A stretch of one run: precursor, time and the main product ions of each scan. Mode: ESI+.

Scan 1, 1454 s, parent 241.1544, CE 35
masses <- c(223.0778, 213.1755, 196.0629, 195.1215, 168.1378, 157.9811, 144.1551, 128.0792, 97.9338, 84.0490)
heights <- c(41, 53, 999, 34, 49, 26, 155, 282, 43, 209)

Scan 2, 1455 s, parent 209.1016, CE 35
masses <- c(194.0743, 192.9187, 191.9863, 190.9793, 181.1053, 176.9798, 167.8845, 162.8913, 144.9701, 124.9088)
heights <- c(37, 139, 167, 382, 118, 53, 237, 999, 96, 30)

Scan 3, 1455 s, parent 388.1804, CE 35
masses <- c(370.4362, 369.6927, 343.9922, 341.7083, 325.0107, 323.7181, 259.0741, 226.1519, 208.8180, 162.9572)
heights <- c(738, 245, 197, 79, 682, 137, 98, 167, 999, 223)

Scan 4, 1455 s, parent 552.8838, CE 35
masses <- c(543.6678, 535.3149, 534.2912, 370.7988, 295.1457, 292.0206, 258.8144, 239.1366, 182.0968, 165.0935)
heights <- c(79, 198, 171, 288, 91, 86, 82, 186, 999, 124)

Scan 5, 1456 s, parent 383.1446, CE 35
masses <- c(365.1840, 348.2303, 347.1530, 263.1245, 245.0528, 227.0631, 220.9941, 217.0780, 203.0562, 144.9939)
heights <- c(999, 35, 95, 616, 80, 55, 102, 52, 87, 34)

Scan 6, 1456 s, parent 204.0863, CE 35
masses <- c(186.0064, 180.8707, 168.0745, 162.9407, 161.9739, 158.0562, 155.9638, 144.0471, 126.0386, 97.0113)
heights <- c(975, 298, 95, 999, 150, 102, 183, 71, 270, 57)

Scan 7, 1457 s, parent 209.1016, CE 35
masses <- c(193.0130, 192.1011, 190.9629, 186.1176, 181.0025, 177.0859, 168.0019, 166.9622, 162.8530, 125.0094)
heights <- c(136, 155, 296, 21, 89, 90, 158, 53, 999, 23)

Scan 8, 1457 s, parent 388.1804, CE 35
masses <- c(378.6875, 371.1163, 370.3500, 325.0528, 324.3600, 284.2707, 238.9624, 226.1045, 208.7601, 162.8789)
heights <- c(364, 485, 604, 552, 155, 136, 135, 199, 999, 160)

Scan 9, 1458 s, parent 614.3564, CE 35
masses <- c(605.6178, 596.3012, 595.6534, 581.8021, 570.5930, 542.5289, 533.6057, 485.1023, 365.4089, 273.7238)
heights <- c(545, 819, 636, 501, 335, 312, 625, 999, 337, 319)

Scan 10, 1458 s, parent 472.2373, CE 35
masses <- c(464.9057, 454.1116, 426.0901, 424.0075, 413.9421, 368.1747, 310.1717, 295.0656, 285.1413, 264.0493)
heights <- c(401, 700, 733, 300, 195, 385, 239, 212, 228, 999)

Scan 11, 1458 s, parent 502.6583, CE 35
masses <- c(484.4799, 384.2390, 370.9406, 369.8102, 340.1167, 295.0470, 294.3218, 258.8749, 238.9952, 208.7646)
heights <- c(179, 104, 618, 205, 166, 108, 175, 316, 999, 313)

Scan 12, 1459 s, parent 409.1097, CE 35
masses <- c(400.4129, 391.2132, 390.3358, 363.1105, 334.1085, 306.0825, 278.0828, 261.1501, 212.1405, 211.0460)
heights <- c(98, 278, 123, 165, 999, 85, 275, 154, 97, 417)

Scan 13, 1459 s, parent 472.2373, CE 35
masses <- c(454.0996, 426.2987, 418.7690, 380.9781, 368.0011, 338.3300, 324.0525, 294.9756, 293.7136, 263.9368)
heights <- c(378, 999, 150, 160, 157, 188, 157, 332, 163, 756)

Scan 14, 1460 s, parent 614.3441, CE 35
masses <- c(596.2769, 556.4311, 510.2015, 484.3223, 480.2667, 468.2919, 452.3265, 430.2164, 421.3964, 406.2989)
heights <- c(999, 453, 584, 869, 445, 331, 382, 546, 488, 413)

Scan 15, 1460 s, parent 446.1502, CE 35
masses <- c(428.3957, 427.2180, 417.3079, 268.8997, 238.9361, 182.0650, 167.1344, 152.0434, 135.0565)
heights <- c(44, 24, 21, 41, 22, 24, 20, 999, 46)

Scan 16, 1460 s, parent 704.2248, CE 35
masses <- c(662.8002, 522.3817, 520.9600, 444.7236, 364.9523, 346.9711, 332.0706, 287.1164, 269.0397, 219.1260)
heights <- c(156, 154, 999, 173, 741, 459, 174, 616, 189, 259)

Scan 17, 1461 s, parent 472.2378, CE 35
masses <- c(462.9611, 454.3116, 443.5039, 426.1942, 340.8511, 339.8765, 324.0335, 323.1387, 294.9599, 264.0982)
heights <- c(159, 146, 154, 208, 115, 122, 178, 137, 361, 999)

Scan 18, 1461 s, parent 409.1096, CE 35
masses <- c(392.1827, 391.2078, 390.1686, 362.8134, 334.1339, 278.0837, 259.9608, 247.1372, 231.0233, 211.0337)
heights <- c(156, 559, 156, 201, 999, 188, 183, 224, 250, 318)

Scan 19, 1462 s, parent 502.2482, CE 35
masses <- c(491.3549, 484.2269, 456.3166, 422.1739, 371.4366, 340.1975, 295.0782, 238.9452, 208.8557, 173.0276)
heights <- c(171, 427, 123, 106, 197, 172, 93, 999, 633, 106)

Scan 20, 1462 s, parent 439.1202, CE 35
masses <- c(421.1913, 420.2946, 393.2419, 350.7602, 321.1006, 307.1774, 306.2602, 305.0035, 277.0243, 213.2310)
heights <- c(999, 654, 388, 213, 212, 151, 453, 380, 230, 616)

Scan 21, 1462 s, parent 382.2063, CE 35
masses <- c(372.8773, 364.1614, 335.9701, 277.8568, 250.1049, 249.1437, 234.9967, 219.9701, 200.9998, 132.0891)
heights <- c(98, 189, 62, 73, 28, 24, 165, 197, 35, 999)

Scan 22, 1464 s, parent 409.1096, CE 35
masses <- c(399.7288, 391.2259, 363.1001, 334.1294, 309.1216, 278.0503, 277.2706, 247.0786, 212.0321, 211.0258)
heights <- c(174, 562, 312, 999, 187, 251, 212, 201, 154, 201)

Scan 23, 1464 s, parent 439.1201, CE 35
masses <- c(421.2859, 420.1949, 393.2350, 353.2830, 321.0507, 307.1685, 306.1968, 305.0670, 251.1030, 213.0340)
heights <- c(919, 629, 685, 515, 228, 405, 905, 999, 289, 479)

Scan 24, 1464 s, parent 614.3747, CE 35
masses <- c(596.2371, 580.1260, 567.9174, 546.5441, 498.3821, 484.2098, 481.7922, 478.2444, 474.9028, 452.2844)
heights <- c(647, 340, 662, 999, 412, 556, 894, 350, 412, 457)

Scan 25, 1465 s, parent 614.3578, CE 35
masses <- c(595.5541, 570.0889, 549.0720, 540.9482, 518.2122, 485.3633, 405.4665, 398.1279, 324.0883, 305.1550)
heights <- c(594, 293, 485, 275, 258, 999, 574, 306, 269, 247)

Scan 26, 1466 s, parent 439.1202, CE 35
masses <- c(421.2416, 420.2361, 395.0602, 393.1599, 375.0579, 353.2866, 351.0897, 307.1896, 306.3617, 305.0390)
heights <- c(999, 834, 285, 715, 305, 297, 390, 414, 381, 800)

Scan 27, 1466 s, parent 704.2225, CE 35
masses <- c(686.3280, 520.6898, 450.7453, 447.3961, 364.8046, 347.0742, 329.0062, 303.0938, 287.2259, 219.0417)
heights <- c(263, 540, 126, 171, 999, 213, 297, 140, 395, 671)

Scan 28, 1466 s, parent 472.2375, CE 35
masses <- c(454.8107, 437.0379, 427.2367, 385.2676, 356.6632, 325.0758, 265.2760, 264.1481, 260.0157, 245.1288)
heights <- c(466, 161, 552, 297, 174, 172, 999, 459, 158, 276)

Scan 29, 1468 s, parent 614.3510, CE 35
masses <- c(596.4062, 568.2717, 552.2438, 520.4668, 513.2546, 472.7713, 454.1866, 452.2825, 405.9797, 382.0078)
heights <- c(999, 338, 940, 286, 488, 258, 317, 344, 290, 338)

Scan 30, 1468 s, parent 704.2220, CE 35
masses <- c(521.0780, 520.4642, 451.1293, 415.0726, 397.1037, 364.9266, 346.8464, 305.0447, 287.1762, 219.0496)
heights <- c(251, 220, 237, 284, 205, 999, 238, 225, 367, 942)

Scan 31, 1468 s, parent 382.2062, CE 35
masses <- c(364.0942, 346.0447, 336.2381, 292.0920, 276.0523, 253.1750, 235.1299, 220.0746, 213.2320, 131.9596)
heights <- c(147, 38, 30, 26, 23, 25, 75, 149, 61, 999)

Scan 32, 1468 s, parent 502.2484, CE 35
masses <- c(484.3128, 472.2364, 453.9594, 370.7907, 339.9598, 325.0984, 238.8088, 208.8665, 162.9147, 145.1115)
heights <- c(443, 370, 244, 405, 441, 999, 899, 827, 359, 352)

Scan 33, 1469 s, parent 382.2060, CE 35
masses <- c(373.0707, 365.2054, 364.1002, 253.0758, 251.2202, 250.2567, 235.0103, 220.0264, 213.1715, 132.0490)
heights <- c(44, 33, 90, 48, 38, 43, 57, 120, 43, 999)

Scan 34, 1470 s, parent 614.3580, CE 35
masses <- c(596.1453, 570.0235, 551.5187, 539.0447, 532.8218, 524.7958, 486.2114, 472.1196, 423.0792, 405.9415)
heights <- c(999, 970, 885, 816, 759, 683, 743, 933, 675, 754)

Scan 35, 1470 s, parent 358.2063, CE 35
masses <- c(313.1300, 294.9518, 294.2584, 258.8155, 208.9805, 196.1831, 177.9877, 160.0039, 151.0760, 148.0067)
heights <- c(107, 674, 124, 209, 74, 170, 158, 86, 999, 73)

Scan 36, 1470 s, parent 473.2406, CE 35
masses <- c(456.2570, 455.1658, 429.7178, 427.1319, 369.1358, 337.2503, 265.2173, 264.1818, 245.0821, 175.1396)
heights <- c(349, 689, 294, 718, 374, 251, 904, 999, 476, 341)

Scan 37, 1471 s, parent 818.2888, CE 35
masses <- c(800.0244, 774.5763, 638.2328, 522.6501, 495.2236, 436.1108, 365.2615, 364.6545, 346.6629, 287.2476)
heights <- c(268, 291, 351, 329, 276, 778, 999, 634, 519, 338)

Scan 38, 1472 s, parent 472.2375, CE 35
masses <- c(454.8754, 427.1221, 411.2654, 341.2603, 311.2265, 302.8236, 296.1941, 265.1846, 264.0251, 245.1349)
heights <- c(798, 591, 391, 332, 336, 351, 566, 744, 999, 793)

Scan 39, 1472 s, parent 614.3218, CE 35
masses <- c(597.3655, 596.3359, 557.1411, 486.0204, 484.2887, 471.9535, 458.8630, 452.0452, 406.0137, 362.2720)
heights <- c(475, 999, 430, 346, 401, 316, 395, 587, 408, 501)

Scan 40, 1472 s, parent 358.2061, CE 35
masses <- c(339.6501, 312.9197, 295.1256, 258.8614, 257.9993, 208.9014, 196.1696, 178.0893, 160.1481, 151.1112)
heights <- c(70, 200, 567, 211, 57, 109, 108, 101, 81, 999)

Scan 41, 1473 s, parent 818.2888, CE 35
masses <- c(801.1689, 800.0578, 521.0133, 495.9695, 436.1315, 365.0308, 346.9850, 329.0918, 323.1107, 269.1343)
heights <- c(121, 177, 75, 105, 84, 999, 182, 106, 98, 90)

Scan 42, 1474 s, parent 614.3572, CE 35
masses <- c(605.3876, 596.2744, 592.8610, 495.3494, 480.3734, 453.4614, 452.5060, 442.1553, 364.2376, 355.3373)
heights <- c(281, 999, 474, 227, 176, 194, 228, 209, 307, 404)

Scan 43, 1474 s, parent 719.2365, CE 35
masses <- c(701.5561, 700.0090, 628.9922, 579.0200, 557.1717, 546.9418, 543.3661, 532.3199, 395.1378, 377.0213)
heights <- c(892, 814, 747, 416, 999, 581, 430, 648, 764, 516)

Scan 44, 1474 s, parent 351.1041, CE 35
masses <- c(333.1400, 317.1554, 307.2015, 305.0156, 253.0707, 232.1193, 219.1054, 209.0770, 176.0878, 175.0584)
heights <- c(356, 110, 409, 192, 936, 125, 999, 458, 336, 181)

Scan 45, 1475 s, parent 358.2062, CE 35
masses <- c(339.1823, 313.0331, 295.0214, 294.3033, 258.8218, 225.9544, 208.8539, 196.0314, 150.9990, 114.9675)
heights <- c(45, 149, 736, 132, 262, 43, 107, 42, 999, 43)

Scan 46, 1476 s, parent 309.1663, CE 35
masses <- c(292.2363, 291.1110, 262.9497, 250.0341, 232.1104, 224.0954, 220.9226, 202.9964, 180.0990, 179.1218)
heights <- c(25, 47, 57, 45, 20, 999, 27, 23, 23, 27)

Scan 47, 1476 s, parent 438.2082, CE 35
masses <- c(353.2443, 291.2215, 206.1821)
heights <- c(999, 41, 58)

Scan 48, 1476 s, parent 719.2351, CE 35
masses <- c(701.4647, 700.6348, 695.5422, 587.5681, 583.3301, 557.0751, 536.7753, 471.2051, 425.3616, 395.2122)
heights <- c(610, 996, 529, 999, 401, 958, 537, 470, 730, 390)

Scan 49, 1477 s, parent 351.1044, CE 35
masses <- c(333.1903, 307.0776, 305.0844, 253.1299, 231.9380, 219.0564, 209.0753, 176.0185, 175.1043, 148.0745)
heights <- c(342, 519, 304, 686, 73, 999, 394, 287, 204, 70)

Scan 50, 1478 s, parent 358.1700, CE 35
masses <- c(340.6517, 339.6927, 312.8828, 295.0309, 294.2885, 258.8006, 258.0614, 208.8770, 151.0188, 115.0126)
heights <- c(526, 95, 169, 856, 145, 270, 71, 120, 999, 87)

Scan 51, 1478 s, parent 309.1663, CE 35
masses <- c(291.1096, 290.3559, 263.1144, 250.1263, 224.0870, 179.0692, 172.0942)
heights <- c(50, 24, 41, 46, 999, 34, 21)

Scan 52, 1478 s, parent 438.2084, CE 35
masses <- c(420.3580, 353.1870, 291.1896, 206.2372)
heights <- c(26, 999, 46, 62)

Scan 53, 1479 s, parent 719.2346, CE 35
masses <- c(702.6101, 701.0722, 587.4747, 572.0012, 557.0738, 551.1569, 506.3372, 503.2029, 425.2837, 375.7085)
heights <- c(731, 370, 714, 999, 508, 329, 329, 470, 690, 898)

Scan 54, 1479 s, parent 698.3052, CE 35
masses <- c(680.2694, 666.6115, 653.9796, 566.1712, 523.3730, 424.1680, 370.9587, 369.0959, 294.2915, 265.0013)
heights <- c(999, 309, 921, 327, 170, 561, 379, 154, 372, 288)

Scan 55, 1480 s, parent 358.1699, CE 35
masses <- c(340.7010, 339.9421, 313.1071, 294.9692, 294.2020, 240.8167, 208.7707, 151.1046, 150.1485, 115.0639)
heights <- c(522, 164, 100, 912, 128, 47, 132, 999, 49, 58)

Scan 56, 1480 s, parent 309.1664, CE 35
masses <- c(292.3295, 291.0956, 290.3526, 263.0180, 250.0937, 224.1781, 203.0591, 179.0268, 172.0370)
heights <- c(22, 46, 22, 53, 46, 999, 21, 61, 28)

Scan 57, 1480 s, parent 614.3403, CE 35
masses <- c(596.2952, 567.9525, 559.9793, 550.1215, 540.1747, 514.8074, 475.3903, 456.7518, 406.1702, 335.3818)
heights <- c(999, 221, 276, 268, 211, 372, 187, 190, 381, 278)

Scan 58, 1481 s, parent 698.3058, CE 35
masses <- c(680.2433, 666.2540, 566.0444, 546.3310, 520.0458, 513.8565, 455.1078, 437.1838, 436.2723, 434.2579)
heights <- c(809, 642, 419, 803, 336, 457, 999, 515, 498, 365)

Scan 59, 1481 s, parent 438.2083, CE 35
masses <- c(420.2284, 392.1011, 353.1867, 305.9999, 291.1811, 213.1015, 206.1273)
heights <- c(37, 36, 999, 26, 53, 32, 77)

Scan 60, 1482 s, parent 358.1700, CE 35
masses <- c(340.6936, 313.0118, 312.2639, 295.0190, 258.7233, 208.9416, 196.1794, 151.0019, 133.0928, 114.9343)
heights <- c(511, 154, 32, 778, 328, 72, 49, 999, 47, 68)

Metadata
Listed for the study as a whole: Petroselinum crispum, blank sample
Acquired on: LTQ-FT (Thermo Fisher Scientific)
Run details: treatment: cultivation shelf grown; cultivar: Paramount; organism: Petroselinum crispum
Project: LC-MS analysis of parsley
